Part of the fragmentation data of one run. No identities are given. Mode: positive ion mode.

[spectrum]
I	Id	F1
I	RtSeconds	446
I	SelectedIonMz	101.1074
# Peak m/z|int
101.1076|100
60.0498|3
60.0440|10
59.0631|34
55.0591|3

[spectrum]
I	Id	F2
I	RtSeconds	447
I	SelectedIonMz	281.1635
# Peak m/z|int
281.1657|29
207.0927|22
206.0885|13
205.0793|2
151.0270|100
150.0256|91
149.0220|60
123.0286|5
122.0328|5
121.0279|4
93.0333|3

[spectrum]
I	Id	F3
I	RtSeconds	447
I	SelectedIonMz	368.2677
# Peak m/z|int
351.2450|5
323.3098|20
90.1262|5
90.1201|11
89.1172|51
88.1127|100

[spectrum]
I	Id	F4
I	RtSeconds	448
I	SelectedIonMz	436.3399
# Peak m/z|int
401.1984|16
395.1031|47
391.2888|70
391.2750|20
377.1389|15
377.1294|26
167.0371|33
149.0257|100
127.1486|9

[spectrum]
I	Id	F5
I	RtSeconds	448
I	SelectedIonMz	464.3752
# Peak m/z|int
417.3187|13
74.0985|100

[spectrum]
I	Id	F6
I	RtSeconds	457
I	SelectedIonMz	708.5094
# Peak m/z|int
708.5107|100
663.4498|60
607.3868|25
551.3248|17
495.2640|13
439.2012|2

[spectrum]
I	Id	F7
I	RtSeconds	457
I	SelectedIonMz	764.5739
# Peak m/z|int
764.5693|100
663.4503|9
607.3880|2
579.5337|30
551.3279|1
495.2664|1
102.1289|17
101.1076|1

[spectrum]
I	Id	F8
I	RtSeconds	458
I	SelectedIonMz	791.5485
# Peak m/z|int
791.5479|100
685.4320|11
185.0769|12
184.0730|96
129.1025|42
87.0578|7

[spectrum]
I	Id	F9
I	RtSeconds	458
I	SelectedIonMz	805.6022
# Peak m/z|int
805.5958|86
803.0844|2
745.4397|7
414.2783|2
414.2614|3
143.1543|100
143.1169|13

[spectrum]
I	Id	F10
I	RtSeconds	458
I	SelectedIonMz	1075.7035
# Peak m/z|int
1075.7059|100
1040.2509|2
685.4339|94
413.2663|17
371.0988|5
355.0665|2

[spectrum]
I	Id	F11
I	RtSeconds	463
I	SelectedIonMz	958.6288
# Peak m/z|int
958.6318|9
680.4784|27
663.4510|100
607.3865|11
551.3281|4
495.2672|2

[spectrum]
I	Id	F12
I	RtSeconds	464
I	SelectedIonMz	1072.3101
# Peak m/z|int
1072.3010|100
1037.2661|9
1021.2435|1
815.1964|1
664.4552|1
577.1277|1
519.1364|2
503.1074|4
445.1185|7
429.0891|7
415.0376|1
371.1006|10
355.0690|11
341.0170|3
297.0802|1
281.0504|3
266.9969|1
221.0834|1

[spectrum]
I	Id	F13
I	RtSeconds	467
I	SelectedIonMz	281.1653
# Peak m/z|int
281.1663|28
207.0902|14
206.0857|8
205.0847|4
151.0274|100
150.0267|62
149.0231|50
123.0368|5
121.0252|2
93.0319|2
57.0714|2

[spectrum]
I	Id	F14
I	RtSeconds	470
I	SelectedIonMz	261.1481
# Peak m/z|int
201.0743|44
160.0348|26
159.0027|13
158.9929|39
141.0103|49
99.9774|51
98.9767|100
59.0620|8

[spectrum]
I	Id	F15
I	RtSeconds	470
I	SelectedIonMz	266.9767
# Peak m/z|int
266.9803|100
164.9518|45

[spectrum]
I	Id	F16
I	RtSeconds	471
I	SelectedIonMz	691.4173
# Peak m/z|int
691.4120|37
413.2637|100
301.1407|31

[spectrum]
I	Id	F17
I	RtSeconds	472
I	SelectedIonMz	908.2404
# Peak m/z|int
908.2378|100
801.1809|1
785.1258|2
521.1041|1
519.1395|1
503.1220|1
503.1039|1
447.0952|1
445.1205|13
429.0864|7
371.0999|23
355.0717|15
341.0176|5
297.0855|1
281.0527|4
266.9982|2
223.0656|2

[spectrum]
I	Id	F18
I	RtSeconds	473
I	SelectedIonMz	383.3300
# Peak m/z|int
383.3294|100
301.1422|57
157.1016|2
137.1328|2
103.1300|1

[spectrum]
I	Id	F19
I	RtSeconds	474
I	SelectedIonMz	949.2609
# Peak m/z|int
949.2671|100
889.4079|1
783.1407|2
59.0643|3

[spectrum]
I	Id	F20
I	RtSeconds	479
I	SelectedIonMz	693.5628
# Peak m/z|int
693.5620|100
676.4759|1
675.5604|1
658.3496|1
596.2265|1
595.5399|1
579.5313|7
579.5029|2
415.2726|23
414.2659|28
413.2624|11
347.2439|1
303.1461|4
302.1431|7
301.1393|6
174.1248|1

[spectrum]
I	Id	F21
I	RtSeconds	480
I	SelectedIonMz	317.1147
# Peak m/z|int
317.1161|100
298.9003|22
256.9595|50
214.9616|8
88.1228|6

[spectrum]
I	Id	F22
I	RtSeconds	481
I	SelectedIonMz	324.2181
# Peak m/z|int
324.2172|100
282.1830|5
279.1525|18
223.1553|6
207.1588|6
205.0844|20
149.0184|28
102.1318|3
86.0966|4

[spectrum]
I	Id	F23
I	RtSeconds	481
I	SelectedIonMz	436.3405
# Peak m/z|int
436.3359|100
419.2990|9
391.2814|56
377.1313|19
279.1599|10
167.0443|2
167.0339|14
149.0199|27

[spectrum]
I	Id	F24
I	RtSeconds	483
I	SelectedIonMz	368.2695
# Peak m/z|int
351.3136|3
351.2292|8
323.3185|5
307.9633|2
302.1374|2
199.9680|12
199.9604|3
102.1293|4
90.1184|5
89.1167|61
88.1125|100

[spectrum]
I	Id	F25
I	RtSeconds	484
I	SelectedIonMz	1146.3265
# Peak m/z|int
1146.3268|100
1111.2847|13
1095.2466|1
889.2325|1
741.1938|1
651.1463|1
577.1243|1
519.1381|2
503.1068|4
445.1197|9
429.0875|10
415.0365|1
371.0999|12
355.0692|12
341.0181|3
297.0806|1
281.0502|3
266.9982|1
221.0825|1

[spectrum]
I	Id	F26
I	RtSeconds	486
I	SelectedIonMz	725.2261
# Peak m/z|int
725.2360|100
665.4564|2
665.4371|2
665.2587|2
665.0512|5
664.4617|6
413.2588|5
335.1171|12
59.0654|9

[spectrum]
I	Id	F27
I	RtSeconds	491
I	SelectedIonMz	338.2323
# Peak m/z|int
338.2313|40
321.1588|2
303.2975|4
279.1599|9
256.2697|3
173.0966|4
149.0209|10
128.0478|2
60.0840|25
60.0659|21
59.0633|100

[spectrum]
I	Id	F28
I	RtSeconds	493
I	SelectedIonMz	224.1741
# Peak m/z|int
224.1746|100
207.1618|5
182.1263|33
182.0951|5
163.9636|76
150.0313|22
122.9387|27
122.0631|4
119.9817|8
99.0642|4

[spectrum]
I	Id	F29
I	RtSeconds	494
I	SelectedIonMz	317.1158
# Peak m/z|int
317.1176|100
282.2529|8
256.9624|33

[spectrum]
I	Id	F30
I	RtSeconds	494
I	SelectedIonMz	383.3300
# Peak m/z|int
383.3310|100
301.1378|67
102.1236|1

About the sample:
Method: positive mode QTOF lipidomics
Material: lipid standard mixture
Run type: standard
Project: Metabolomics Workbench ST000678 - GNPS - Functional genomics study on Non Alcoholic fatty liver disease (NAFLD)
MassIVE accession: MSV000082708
